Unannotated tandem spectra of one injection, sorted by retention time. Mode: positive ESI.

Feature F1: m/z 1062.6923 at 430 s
<x>199.0621 868.5311 893.5751 934.6129 935.6213 936.5860 976.6249 1016.6570 1044.6846 1062.6946</x>
<height>0.29 0.38 0.31 0.46 0.29 0.34 0.52 0.33 0.32 1.00</height>

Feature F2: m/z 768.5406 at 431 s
<x>88.0754 88.1115 175.9022 681.4608 682.0743 682.1768 682.3992 768.5419</x>
<height>0.50 0.02 0.02 0.02 0.02 0.02 0.03 1.00</height>

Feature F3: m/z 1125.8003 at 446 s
<x>60.0425 60.0743 102.0904 103.0924 129.0625 404.2443 711.3416 1006.6935 1119.0286 1125.8010</x>
<height>0.32 0.06 0.72 0.13 0.07 0.07 0.12 0.05 0.12 1.00</height>

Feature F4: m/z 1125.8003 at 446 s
<x>59.9021 60.0441 60.0764 61.0474 79.9357 102.0906 103.0790 394.2966 1033.8721 1055.9481</x>
<height>0.04 1.00 0.13 0.16 0.05 0.42 0.13 0.15 0.05 0.07</height>

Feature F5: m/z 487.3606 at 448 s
<x>485.9658 487.3620 487.4524 487.7714</x>
<height>0.02 1.00 0.03 0.02</height>

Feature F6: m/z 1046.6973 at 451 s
<x>60.0435 307.2266 345.2627 640.5854 767.4635 802.7462 818.5707 868.5545 948.6243 1046.6936</x>
<height>0.15 0.08 0.15 0.03 0.03 0.07 0.04 0.04 0.05 1.00</height>

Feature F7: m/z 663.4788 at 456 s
<x>291.1902 394.2697 463.3393 478.3649 507.3674 517.3896 518.3962 563.3958 617.4728 663.4709</x>
<height>0.17 0.14 0.26 0.14 0.67 0.18 0.79 0.22 0.28 1.00</height>

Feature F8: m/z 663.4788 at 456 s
<x>138.0275 303.2318 335.2554 351.2142 391.2434 394.2684 507.3659 518.3962 563.3967 619.7697</x>
<height>0.25 0.17 0.37 0.28 0.23 0.14 0.48 1.00 0.26 0.19</height>

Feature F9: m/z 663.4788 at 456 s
<x>123.1614 211.0556 335.2545 365.2332 386.1515 407.2739 449.3250 477.3498 491.2645 507.3590</x>
<height>0.24 0.36 0.62 0.58 1.00 0.37 0.55 0.78 0.52 0.83</height>

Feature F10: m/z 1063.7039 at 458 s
<x>186.2223 935.5833 937.6041 1017.3885 1017.6631 1034.6602 1045.6992 1046.6226 1059.0233 1063.7051</x>
<height>0.12 0.06 0.08 0.04 0.11 0.06 0.10 0.05 0.05 1.00</height>

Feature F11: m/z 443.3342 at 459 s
<x>121.1648 261.1302 443.3387</x>
<height>0.12 0.18 1.00</height>

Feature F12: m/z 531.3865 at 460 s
<x>531.3884 531.4792 531.6624 531.7188 531.7751 531.8616</x>
<height>1.00 0.03 0.04 0.14 0.05 0.03</height>

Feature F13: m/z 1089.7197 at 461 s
<x>207.0995 247.1284 687.4097 963.6155 1002.6752 1003.6501 1043.6752 1044.6865 1072.7079 1089.7164</x>
<height>0.22 0.28 0.21 0.82 0.42 0.51 0.32 0.45 0.22 1.00</height>

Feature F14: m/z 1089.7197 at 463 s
<x>371.0979 617.6470 649.3141 814.5168 921.2501 963.6107 1001.6698 1003.6478 1043.6757 1089.7140</x>
<height>0.36 0.32 0.38 0.39 0.34 0.58 0.48 0.57 0.87 1.00</height>

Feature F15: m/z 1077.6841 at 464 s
<x>612.4197 810.4840 894.5784 922.5734 923.5816 973.6387 974.6443 975.6513 1019.6359 1077.6837</x>
<height>0.27 0.29 0.65 0.38 0.47 0.73 0.66 0.85 0.70 1.00</height>

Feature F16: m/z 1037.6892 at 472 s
<x>503.9458 535.2693 627.0938 722.6118 814.0227 888.3420 1030.8948 1031.3690 1037.6903</x>
<height>0.01 0.01 0.05 0.02 0.01 0.01 0.06 0.01 1.00</height>

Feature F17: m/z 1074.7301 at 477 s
<x>371.1003 371.2846 371.3225 371.7691 372.0958 445.1246 446.1166 504.2487 872.5128 1074.7302</x>
<height>0.13 0.03 0.03 0.01 0.03 0.11 0.06 0.04 0.06 1.00</height>

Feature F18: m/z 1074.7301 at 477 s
<x>355.0700 356.0637 371.1033 372.1030 429.0848 445.1187 446.1216 595.1352 1019.2673 1074.7253</x>
<height>0.05 0.04 0.09 0.09 0.05 0.17 0.09 0.10 0.03 1.00</height>

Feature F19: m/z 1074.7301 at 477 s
<x>88.0445 241.1909 266.9993 281.0508 282.0485 341.0179 355.0692 429.0854 822.5301 1074.7280</x>
<height>0.04 0.05 0.03 0.04 0.05 0.15 0.20 0.05 0.03 1.00</height>

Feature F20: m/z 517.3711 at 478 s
<x>186.2249 257.7120 471.2872 471.4016 472.3322 472.4147 476.2847 517.3721</x>
<height>0.10 0.03 0.16 0.01 0.14 0.01 0.02 1.00</height>

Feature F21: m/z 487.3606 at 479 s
<x>306.9281 315.1672 487.3643</x>
<height>0.05 0.02 1.00</height>

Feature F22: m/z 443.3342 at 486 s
<x>262.1634 443.3349</x>
<height>0.08 1.00</height>

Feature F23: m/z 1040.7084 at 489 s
<x>186.2194 913.6213 914.6111 942.6305 952.6550 954.6307 994.5612 994.6573 1023.7067 1040.7081</x>
<height>0.03 0.06 0.13 0.06 0.04 0.06 0.05 0.13 0.03 1.00</height>

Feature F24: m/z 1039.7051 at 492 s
<x>729.4959 817.5448 913.6013 952.6571 953.6379 993.6617 1021.6841 1032.7603 1032.8098 1039.7084</x>
<height>0.05 0.04 0.09 0.06 0.05 0.14 0.03 0.04 0.03 1.00</height>

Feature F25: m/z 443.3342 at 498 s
<x>253.2215 443.3350</x>
<height>0.13 1.00</height>

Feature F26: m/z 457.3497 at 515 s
<x>261.1285 261.1733 343.0315 349.6961 444.9053 457.3528</x>
<height>0.37 0.02 0.08 0.05 0.09 1.00</height>

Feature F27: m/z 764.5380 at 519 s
<x>60.0444 101.0712 102.0914 764.5381</x>
<height>0.38 0.06 1.00 0.40</height>

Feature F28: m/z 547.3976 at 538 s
<x>393.2037 547.4019</x>
<height>0.04 1.00</height>

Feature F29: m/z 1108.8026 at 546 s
<x>60.0442 101.0694 102.0910 102.1423 1102.5094 1108.8046</x>
<height>0.25 0.05 1.00 0.04 0.03 0.70</height>

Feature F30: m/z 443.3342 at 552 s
<x>441.1501 443.3328</x>
<height>0.01 1.00</height>

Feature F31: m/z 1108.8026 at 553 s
<x>59.0584 60.0437 102.0910 102.1225 416.1456 498.8312 1108.8030</x>
<height>0.04 0.35 1.00 0.04 0.02 0.02 0.55</height>

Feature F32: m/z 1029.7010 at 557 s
<x>121.1010 445.2549 729.4961 751.4714 752.4815 779.5015 865.4835 939.6111 955.7111 1029.6995</x>
<height>0.03 0.03 0.01 0.11 0.01 0.05 0.01 0.02 0.02 1.00</height>

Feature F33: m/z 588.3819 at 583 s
<x>60.0437 60.0763 102.0910 102.1293 487.2913 588.3815</x>
<height>0.50 0.03 1.00 0.04 0.04 0.19</height>

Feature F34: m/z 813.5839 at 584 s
<x>60.0437 61.0474 102.0910 102.1404 103.0944 813.5821</x>
<height>0.41 0.02 1.00 0.03 0.13 0.29</height>

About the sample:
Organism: Thapsia garganica
Preparation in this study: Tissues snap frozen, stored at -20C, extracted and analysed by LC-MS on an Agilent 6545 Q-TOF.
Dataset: Thapsia Chemical Defense
